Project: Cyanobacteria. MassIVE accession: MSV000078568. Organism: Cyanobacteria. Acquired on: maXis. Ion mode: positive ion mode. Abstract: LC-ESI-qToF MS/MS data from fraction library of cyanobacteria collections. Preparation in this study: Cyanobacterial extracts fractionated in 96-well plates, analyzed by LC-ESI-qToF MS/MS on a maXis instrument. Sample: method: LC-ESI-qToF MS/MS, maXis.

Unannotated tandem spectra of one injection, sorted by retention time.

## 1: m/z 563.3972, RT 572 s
Ion m/z = 158.964 191.105 226.950 288.912 430.908 457.382 466.527 510.006 529.804 533.824
I = 461 349 649 405 999 405 489 426 391 398

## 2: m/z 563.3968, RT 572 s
Ion m/z = 226.953 288.923 322.865 362.927 430.916 461.263 498.894 525.348 526.324 561.388
I = 549 571 328 999 521 385 385 364 428 485

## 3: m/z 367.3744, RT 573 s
Ion m/z = 131.086 133.100 145.101 159.116 165.084 207.208 311.275 326.292 329.235 365.263
I = 291 697 999 856 274 368 335 302 313 335

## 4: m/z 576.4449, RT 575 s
Ion m/z = 106.951 349.105 488.297 536.300 555.490 565.408 569.125 573.414 573.906 574.404
I = 779 676 779 705 970 676 705 999 970 896

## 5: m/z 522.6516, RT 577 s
Ion m/z = 110.104 173.117 184.887 216.913 233.163 309.121 407.192 454.328 456.280 456.837
I = 470 554 999 453 520 437 453 470 453 437

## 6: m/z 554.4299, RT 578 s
Ion m/z = 323.996 327.263 511.813 536.244 541.430 543.889 551.370 551.622 552.029 552.400
I = 679 653 563 627 653 896 666 640 768 999

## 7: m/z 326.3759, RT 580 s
Ion m/z = 102.090 181.870 183.147 230.870 256.260 257.273 282.287 286.311 302.134 324.251
I = 241 294 247 311 999 212 288 493 276 229

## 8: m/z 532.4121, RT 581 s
Ion m/z = 144.076 226.953 240.994 264.934 314.243 408.785 447.235 529.376 529.898 530.374
I = 468 840 596 468 638 999 553 468 744 627

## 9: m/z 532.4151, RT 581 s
Ion m/z = 133.083 158.960 221.138 226.952 273.152 511.729 521.372 521.865 529.376 530.844
I = 631 736 749 999 657 631 946 657 828 657

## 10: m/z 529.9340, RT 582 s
Ion m/z = 133.092 221.148 226.952 227.061 358.782 481.322 515.408 521.361 527.395 528.404
I = 626 582 867 582 692 615 670 911 999 593

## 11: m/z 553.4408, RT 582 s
Ion m/z = 254.148 288.941 314.751 331.757 342.140 505.313 505.800 550.606 550.913 551.633
I = 805 708 708 721 680 721 694 819 666 999

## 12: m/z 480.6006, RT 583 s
Ion m/z = 285.250 322.912 347.401 369.760 400.194 437.279 438.322 440.273 441.334 478.321
I = 714 785 999 696 803 750 714 767 839 857

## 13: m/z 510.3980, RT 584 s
Ion m/z = 114.022 163.119 210.114 306.901 427.361 499.368 499.862 507.343 508.346 508.582
I = 86 112 89 112 188 91 91 225 94 999

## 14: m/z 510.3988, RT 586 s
Ion m/z = 165.090 175.073 191.103 219.135 270.314 285.051 305.181 437.796 507.353 508.581
I = 101 98 115 109 77 70 78 86 228 999

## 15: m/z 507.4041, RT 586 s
Ion m/z = 161.100 165.088 189.090 217.119 245.156 362.238 371.290 427.354 474.315 486.938
I = 749 999 986 973 723 802 946 907 828 736

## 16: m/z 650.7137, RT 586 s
Ion m/z = 69.962 95.089 158.963 284.295 285.296 295.311 329.241 533.364 632.635 647.535
I = 337 357 331 649 999 324 376 350 636 331

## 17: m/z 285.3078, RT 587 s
Ion m/z = 159.143 183.176 192.888 199.968 202.180 243.881 245.169 266.273 267.255 269.249
I = 832 783 849 832 832 816 849 799 783 999

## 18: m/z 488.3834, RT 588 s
Ion m/z = 136.052 184.888 220.129 232.132 266.293 288.929 351.216 385.262 477.331 477.360
I = 541 552 564 623 599 693 670 552 552 999

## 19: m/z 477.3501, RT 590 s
Ion m/z = 121.099 200.031 305.168 313.049 359.246 388.377 397.336 474.797 475.323 475.469
I = 449 325 333 318 403 449 341 434 503 999

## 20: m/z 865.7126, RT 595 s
Ion m/z = 158.962 159.975 197.000 226.953 362.966 423.928 485.403 566.882 695.800 699.437
I = 338 331 398 999 344 459 459 378 310 338

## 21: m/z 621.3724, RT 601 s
Ion m/z = 226.951 238.256 459.215 461.230 505.226 533.256 561.290 562.294 593.281 604.598
I = 236 156 177 146 168 154 999 427 220 189

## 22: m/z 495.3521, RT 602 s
Ion m/z = 158.963 226.953 242.285 270.312 361.221 362.930 394.278 416.088 493.551 493.584
I = 121 999 140 259 133 266 131 140 126 123

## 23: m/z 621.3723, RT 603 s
Ion m/z = 146.117 459.214 460.226 461.231 533.255 561.288 562.292 563.291 592.285 594.286
I = 170 102 249 266 162 999 469 176 110 111

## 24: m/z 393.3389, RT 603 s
Ion m/z = 149.022 150.027 151.030 167.035 168.036 169.037 178.988 225.903 306.895 354.293
I = 999 152 59 425 62 63 68 63 58 61

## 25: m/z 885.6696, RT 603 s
Ion m/z = 301.138 411.300 413.267 414.269 494.566 495.301 495.566 496.303 497.303 498.899
I = 48 36 394 71 181 999 113 233 47 33

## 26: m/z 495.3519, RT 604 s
Ion m/z = 153.958 158.966 226.952 242.244 362.936 385.191 413.283 451.288 473.518 493.507
I = 333 686 999 353 477 340 385 379 326 411

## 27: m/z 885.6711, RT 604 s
Ion m/z = 158.961 226.955 410.477 413.262 414.273 494.285 494.565 495.299 495.566 496.303
I = 87 104 76 357 185 58 356 999 254 441

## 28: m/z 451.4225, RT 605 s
Ion m/z = 151.083 184.890 200.199 306.218 342.888 372.700 380.857 413.264 414.271 431.285
I = 114 119 152 133 143 157 122 999 200 119

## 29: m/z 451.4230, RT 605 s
Ion m/z = 125.131 140.981 252.881 255.139 263.243 413.265 413.338 414.264 419.752 449.236
I = 151 114 112 117 114 999 180 136 107 139

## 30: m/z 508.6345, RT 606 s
Ion m/z = 110.970 189.119 256.310 257.142 371.159 397.226 413.267 431.140 488.283 506.549
I = 711 762 847 779 948 931 999 898 813 779

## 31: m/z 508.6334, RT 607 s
Ion m/z = 171.009 226.959 289.923 301.156 303.942 331.014 462.170 468.346 506.324 506.409
I = 629 616 999 643 602 643 602 807 671 725

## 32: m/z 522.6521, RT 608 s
Ion m/z = 160.139 184.886 252.870 320.862 373.804 385.165 386.853 430.914 435.913 520.582
I = 681 999 627 708 409 463 445 409 472 754

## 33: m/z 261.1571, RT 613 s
Ion m/z = 181.988 195.119 254.072 258.285 259.121 259.239 259.282
I = 475 597 438 706 292 500 999

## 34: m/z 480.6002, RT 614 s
Ion m/z = 159.105 246.276 250.164 302.209 314.264 347.189 349.395 373.199 401.089 411.093
I = 999 771 718 946 806 823 736 876 788 788

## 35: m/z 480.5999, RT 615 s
Ion m/z = 185.125 246.064 254.294 278.711 366.370 413.252 431.355 450.801 476.466 478.283
I = 753 825 680 680 767 999 695 695 695 680

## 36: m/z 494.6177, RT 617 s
Ion m/z = 158.961 226.950 270.313 270.341 288.951 311.021 357.148 451.795 490.449 490.797
I = 191 999 119 91 86 108 115 134 86 91

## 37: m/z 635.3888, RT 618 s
Ion m/z = 158.961 226.951 362.926 430.912 460.222 461.239 561.286 562.286 563.301 564.300
I = 314 671 305 304 363 236 999 820 956 254

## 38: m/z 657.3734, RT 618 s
Ion m/z = 221.122 226.946 231.202 246.958 252.873 301.301 379.918 386.319 540.225 655.324
I = 439 999 400 431 751 431 456 423 456 495

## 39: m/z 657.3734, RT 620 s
Ion m/z = 106.028 235.134 320.226 407.776 430.909 437.319 456.838 539.231 621.436 648.626
I = 763 868 671 605 710 815 999 789 815 776

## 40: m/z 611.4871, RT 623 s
Ion m/z = 185.128 226.951 283.265 352.867 388.855 417.379 472.905 545.402 608.670 608.951
I = 510 999 553 510 531 478 659 521 478 648

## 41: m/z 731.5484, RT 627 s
Ion m/z = 226.950 252.876 291.157 361.198 362.206 417.263 430.916 556.869 687.439 727.510
I = 342 232 266 792 526 999 394 339 280 287

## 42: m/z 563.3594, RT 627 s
Ion m/z = 226.951 294.940 362.923 430.915 435.257 461.231 534.262 535.271 536.306 561.399
I = 812 371 371 999 658 624 450 829 545 371

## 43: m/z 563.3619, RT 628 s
Ion m/z = 158.964 226.949 362.923 433.202 435.252 436.258 447.217 461.235 535.271 536.313
I = 395 537 570 438 958 290 409 501 999 295

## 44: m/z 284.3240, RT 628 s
Ion m/z = 158.086 202.897 210.881 222.832 244.892 261.895 265.780 281.805 282.149 282.256
I = 999 740 832 796 832 796 796 832 777 907

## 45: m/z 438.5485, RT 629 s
Ion m/z = 155.147 232.899 247.042 306.897 340.352 346.130 371.160 372.160 389.179 397.967
I = 814 568 481 999 518 863 716 580 568 530

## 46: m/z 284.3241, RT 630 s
Ion m/z = 142.825 202.873 220.184 247.248 254.224 255.246 266.276 268.307
I = 999 680 759 819 800 779 839 779

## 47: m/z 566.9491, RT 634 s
Ion m/z = 158.964 226.952 294.939 362.930 430.914 504.273 525.325 563.306 564.306 565.310
I = 421 999 296 511 311 111 125 219 455 173

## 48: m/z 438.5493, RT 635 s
Ion m/z = 158.961 214.255 256.314 313.004 321.306 360.318 371.162 399.197 434.719 436.222
I = 541 999 860 624 652 721 555 569 610 569

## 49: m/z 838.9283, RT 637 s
Ion m/z = 158.962 226.951 230.927 294.936 362.927 430.919 431.907 498.903 566.894 702.869
I = 207 999 84 107 251 207 75 89 309 180

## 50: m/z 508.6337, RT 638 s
Ion m/z = 203.030 226.946 306.897 337.288 371.158 409.223 456.837 469.364 475.299 506.561
I = 471 627 743 446 710 462 512 999 487 677

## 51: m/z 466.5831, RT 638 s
Ion m/z = 127.112 134.100 184.889 242.284 308.197 328.153 334.298 357.151 423.240 463.770
I = 573 621 609 560 999 621 585 694 585 694

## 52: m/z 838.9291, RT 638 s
Ion m/z = 132.987 158.965 226.950 362.928 430.914 498.899 566.889 567.889 634.882 702.856
I = 122 233 999 242 269 164 362 227 267 381

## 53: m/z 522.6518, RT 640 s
Ion m/z = 184.890 270.314 317.897 318.866 320.860 352.908 388.849 455.083 478.532 520.579
I = 612 359 281 309 999 303 337 281 286 960

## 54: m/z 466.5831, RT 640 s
Ion m/z = 159.975 164.920 173.018 187.094 190.909 243.285 265.958 308.198 329.239 395.356
I = 384 400 377 346 338 430 500 999 369 400

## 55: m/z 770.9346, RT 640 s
Ion m/z = 158.961 226.950 278.206 362.924 430.912 498.901 566.884 634.886 636.891 763.584
I = 402 999 116 182 378 259 261 270 101 100

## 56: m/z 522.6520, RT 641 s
Ion m/z = 184.888 202.920 226.952 245.962 270.314 320.862 375.437 391.875 519.323 520.581
I = 599 187 412 190 233 276 183 214 218 999

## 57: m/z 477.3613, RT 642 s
Ion m/z = 93.017 109.025 173.131 256.262 306.905 377.344 413.283 433.354 475.325 475.372
I = 293 241 251 241 272 235 267 235 999 298

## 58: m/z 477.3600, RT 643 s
Ion m/z = 123.100 217.101 304.313 378.345 423.355 429.308 459.282 474.300 475.324 475.504
I = 327 359 287 385 287 346 359 287 999 333

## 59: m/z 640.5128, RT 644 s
Ion m/z = 134.090 143.041 145.986 226.953 272.195 301.213 507.144 607.386 637.456 638.645
I = 519 519 595 999 547 557 653 538 547 653

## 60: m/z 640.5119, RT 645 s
Ion m/z = 226.953 272.205 301.217 430.908 447.907 472.893 507.135 616.365 636.865 637.968
I = 999 702 666 720 684 522 711 513 540 792

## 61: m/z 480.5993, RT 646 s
Ion m/z = 158.962 235.130 242.287 286.803 343.126 366.415 371.156 461.441 465.322 465.541
I = 569 546 523 639 592 511 999 604 534 534

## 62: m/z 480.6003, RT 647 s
Ion m/z = 226.954 240.262 313.323 362.920 441.290 476.974 477.305 477.409 478.310 478.535
I = 449 476 513 531 715 467 632 513 999 705

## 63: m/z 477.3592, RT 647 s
Ion m/z = 111.041 134.986 170.982 226.945 320.867 388.682 474.301 474.814 475.321 475.375
I = 500 478 445 706 434 554 467 967 999 652

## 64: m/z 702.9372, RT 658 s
Ion m/z = 158.963 226.950 252.875 362.924 430.913 498.901 499.918 566.893 698.984 701.408
I = 286 850 102 250 999 300 137 175 135 109

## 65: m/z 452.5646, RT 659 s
Ion m/z = 180.986 226.947 228.265 259.022 385.179 403.189 404.808 413.275 434.340 450.203
I = 999 972 661 607 851 742 607 621 634 607

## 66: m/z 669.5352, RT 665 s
Ion m/z = 158.965 226.952 227.959 311.296 362.925 384.372 430.912 498.899 667.390 667.485
I = 440 978 267 356 999 237 660 445 288 474

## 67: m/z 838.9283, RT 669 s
Ion m/z = 158.962 226.951 294.940 362.925 430.910 498.897 566.888 634.882 702.866 836.504
I = 252 999 194 179 149 109 219 118 427 90

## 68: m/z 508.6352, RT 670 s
Ion m/z = 240.262 270.320 294.894 348.908 371.163 380.977 439.151 441.773 471.995 506.562
I = 543 923 565 641 576 641 750 586 510 999

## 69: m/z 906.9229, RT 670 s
Ion m/z = 226.949 362.923 430.911 494.564 498.904 538.263 634.877 702.860 770.857 903.560
I = 999 300 280 242 179 200 277 192 167 209

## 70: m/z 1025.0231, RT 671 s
Ion m/z = 158.964 226.951 242.928 430.920 439.151 494.564 495.567 496.568 498.908 592.820
I = 63 157 94 48 60 999 368 92 55 70

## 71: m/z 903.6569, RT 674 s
Ion m/z = 158.965 226.951 362.922 363.930 538.262 567.261 702.857 770.851 838.835 899.701
I = 174 999 346 182 154 133 146 201 101 97

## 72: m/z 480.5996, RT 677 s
Ion m/z = 226.085 235.161 242.286 344.954 345.146 371.164 408.464 454.091 477.327 477.525
I = 999 706 775 792 827 723 809 775 741 982

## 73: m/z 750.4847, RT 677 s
Ion m/z = 226.951 362.930 693.342 695.359 709.378 710.380 711.378 712.384 746.854 747.846
I = 153 69 83 69 999 262 381 182 130 142

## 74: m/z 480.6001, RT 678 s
Ion m/z = 135.004 137.044 158.965 184.790 226.081 226.951 240.275 372.190 414.971 478.484
I = 652 582 569 624 943 971 569 902 652 999

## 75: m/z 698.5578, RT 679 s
Ion m/z = 158.963 194.034 226.950 227.951 294.940 311.306 362.929 430.911 498.904 566.889
I = 275 136 999 119 117 125 263 524 138 298

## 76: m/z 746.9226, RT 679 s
Ion m/z = 218.914 226.950 242.928 494.563 693.353 709.378 710.385 711.377 744.621 744.825
I = 96 94 59 63 62 999 410 140 66 100

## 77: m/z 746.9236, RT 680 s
Ion m/z = 200.952 226.954 426.415 447.906 494.570 709.381 710.384 711.377 743.495 744.820
I = 35 54 35 35 35 999 239 200 48 47

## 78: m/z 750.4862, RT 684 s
Ion m/z = 693.347 695.343 709.379 710.382 711.380 712.382 713.381
I = 45 36 999 521 539 180 32

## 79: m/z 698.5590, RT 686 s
Ion m/z = 158.963 226.952 230.927 272.193 294.937 362.928 428.233 430.915 498.902 566.889
I = 177 999 84 86 116 283 90 369 161 486

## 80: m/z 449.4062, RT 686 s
Ion m/z = 107.964 223.091 226.950 242.928 243.968 261.021 269.135 379.248 446.790 447.293
I = 272 261 999 555 255 278 278 272 311 272

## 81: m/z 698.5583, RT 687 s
Ion m/z = 158.967 226.952 362.928 430.916 431.927 465.208 498.978 566.888 634.871 696.651
I = 216 999 210 618 221 141 155 517 165 165

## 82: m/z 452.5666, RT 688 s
Ion m/z = 226.958 259.034 320.959 350.069 350.818 384.208 385.176 404.973 449.370 450.250
I = 912 680 926 796 709 695 782 825 999 709

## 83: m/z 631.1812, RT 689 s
Ion m/z = 158.965 226.951 233.120 362.925 430.912 431.926 498.899 565.145 628.424 628.923
I = 94 999 91 449 356 120 222 111 104 100

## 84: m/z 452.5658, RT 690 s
Ion m/z = 148.936 190.984 198.222 249.912 250.945 363.933 385.174 413.258 449.291 450.523
I = 891 802 838 767 767 856 874 802 999 802

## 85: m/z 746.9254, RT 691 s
Ion m/z = 226.951 693.348 709.380 710.383 711.377
I = 36 48 999 309 163

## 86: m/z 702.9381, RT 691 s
Ion m/z = 158.963 226.950 362.926 430.913 431.916 498.899 566.885 698.984 699.485 699.986
I = 239 678 270 999 115 227 236 320 244 195

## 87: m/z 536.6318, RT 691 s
Ion m/z = 122.091 200.943 226.951 270.322 284.292 285.296 302.160 326.331 401.002 404.919
I = 303 296 432 348 876 999 303 303 309 387

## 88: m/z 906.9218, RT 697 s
Ion m/z = 158.964 226.950 227.954 294.939 362.926 430.917 566.884 634.880 702.856 770.845
I = 147 999 152 117 228 330 198 405 274 282

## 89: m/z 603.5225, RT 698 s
Ion m/z = 90.981 158.962 192.113 226.953 227.958 256.262 294.952 295.277 362.928 430.967
I = 342 929 468 999 363 370 377 370 678 349

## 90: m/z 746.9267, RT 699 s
Ion m/z = 226.949 494.563 495.567 693.347 695.344 709.379 710.382 711.380 743.612 744.817
I = 75 35 39 58 37 999 326 179 45 44

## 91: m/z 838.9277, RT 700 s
Ion m/z = 158.967 226.952 294.944 311.257 362.928 430.918 498.905 566.890 634.877 702.863
I = 267 999 338 97 125 482 267 482 281 408

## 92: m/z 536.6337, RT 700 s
Ion m/z = 254.298 256.273 263.832 264.275 284.293 401.941 441.303 533.571 534.318 534.564
I = 403 394 456 403 999 552 403 394 438 596

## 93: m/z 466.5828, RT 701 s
Ion m/z = 200.797 219.047 226.953 243.935 365.119 449.347 463.778 463.810 464.311 464.520
I = 832 916 999 958 832 937 958 978 895 937

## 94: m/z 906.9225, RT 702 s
Ion m/z = 158.963 226.952 294.942 362.928 430.915 498.902 634.881 702.870 703.872 903.563
I = 411 999 112 145 191 132 184 184 147 94

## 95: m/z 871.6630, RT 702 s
Ion m/z = 158.964 206.842 226.951 294.939 362.928 430.915 566.888 592.274 593.275 594.276
I = 103 103 999 210 225 152 157 187 223 191

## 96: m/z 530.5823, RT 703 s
Ion m/z = 158.961 200.954 226.951 260.101 362.930 386.253 430.914 447.907 494.257 528.543
I = 372 167 999 191 251 177 177 184 181 365

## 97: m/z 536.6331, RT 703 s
Ion m/z = 129.986 226.948 254.279 284.295 336.918 503.466 521.591 533.347 533.578 534.562
I = 424 714 325 999 372 377 465 337 558 337

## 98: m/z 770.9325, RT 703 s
Ion m/z = 158.962 226.949 362.928 430.910 431.916 498.896 566.887 634.875 702.860 767.645
I = 218 999 160 236 79 276 176 235 84 108

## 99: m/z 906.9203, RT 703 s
Ion m/z = 158.964 226.950 294.934 362.924 430.908 498.892 566.880 634.876 702.860 770.847
I = 99 999 96 350 324 240 143 228 236 298

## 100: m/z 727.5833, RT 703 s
Ion m/z = 226.950 362.924 611.942 685.432 685.514 686.436 687.431 687.467 688.449 725.675
I = 299 126 112 999 118 337 207 130 110 114

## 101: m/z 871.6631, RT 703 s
Ion m/z = 158.964 226.950 362.925 430.916 498.904 534.249 592.272 593.274 594.285 770.841
I = 158 999 393 457 208 210 189 326 179 183

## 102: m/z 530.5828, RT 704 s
Ion m/z = 158.962 180.985 226.950 279.262 329.206 359.754 362.944 368.028 526.831 528.555
I = 546 247 999 229 264 189 198 277 207 286

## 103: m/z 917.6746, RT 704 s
Ion m/z = 226.951 552.271 565.240 579.258 580.265 607.256 608.260 639.278 702.859 885.544
I = 966 607 677 999 669 681 760 582 496 879

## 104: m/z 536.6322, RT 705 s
Ion m/z = 254.287 265.956 284.292 285.300 286.297 445.884 494.530 495.373 534.572 534.802
I = 265 246 999 300 258 203 219 211 254 238

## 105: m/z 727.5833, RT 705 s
Ion m/z = 140.070 226.952 252.871 331.191 362.923 420.882 557.868 685.435 686.436 687.442
I = 201 432 288 238 325 204 208 999 712 348

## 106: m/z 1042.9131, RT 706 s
Ion m/z = 158.965 226.951 294.939 362.929 430.911 498.907 634.876 770.852 906.825 974.823
I = 386 999 261 534 280 185 217 405 287 150

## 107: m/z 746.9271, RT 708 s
Ion m/z = 226.949 270.308 430.913 494.566 542.928 653.346 709.377 710.379 711.380 744.849
I = 248 116 104 93 76 94 999 231 206 128

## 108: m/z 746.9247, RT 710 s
Ion m/z = 158.963 285.054 362.930 472.895 475.095 709.378 710.381 711.376 743.621 744.833
I = 149 79 83 92 83 999 261 154 101 91

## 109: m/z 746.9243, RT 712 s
Ion m/z = 158.964 226.949 362.922 653.309 694.578 709.377 709.482 710.380 711.382 744.894
I = 202 178 104 108 114 999 129 441 321 110

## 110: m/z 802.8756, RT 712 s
Ion m/z = 158.960 226.951 242.926 362.926 430.915 498.895 500.970 558.039 566.883 634.886
I = 107 999 119 281 300 170 111 75 151 128

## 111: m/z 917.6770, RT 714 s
Ion m/z = 226.951 503.238 565.243 579.258 580.268 607.255 608.254 799.557 885.546 915.574
I = 682 388 658 999 404 705 468 365 587 365

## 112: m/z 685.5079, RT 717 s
Ion m/z = 158.970 226.949 683.434
I = 491 999 843

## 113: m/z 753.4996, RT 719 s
Ion m/z = 226.950 242.929 384.204 685.434 686.438 687.443 709.377 710.381 711.376 751.491
I = 95 75 77 999 552 276 241 212 235 83

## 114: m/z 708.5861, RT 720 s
Ion m/z = 439.202 495.265 496.268 551.325 552.330 607.389 608.389 663.451 664.454 665.456
I = 202 653 239 373 156 203 77 999 445 99

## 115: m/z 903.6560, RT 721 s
Ion m/z = 158.961 226.950 241.173 362.924 430.913 566.876 634.881 702.857 770.844 825.518
I = 108 999 321 200 158 155 264 193 203 115

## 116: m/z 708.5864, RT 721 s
Ion m/z = 439.308 495.387 496.388 551.462 552.468 607.539 608.546 663.616 664.618 665.622
I = 276 999 369 569 288 155 164 683 426 88

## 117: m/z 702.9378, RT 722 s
Ion m/z = 159.002 227.007 363.014 431.017 495.387 499.025 551.458 567.028 663.609 685.602
I = 296 999 380 825 257 256 196 180 207 176

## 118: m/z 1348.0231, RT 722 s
Ion m/z = 227.006 431.017 463.314 561.141 681.109 685.602 686.605 687.609 987.068 1181.650
I = 117 90 43 47 51 999 442 149 44 45
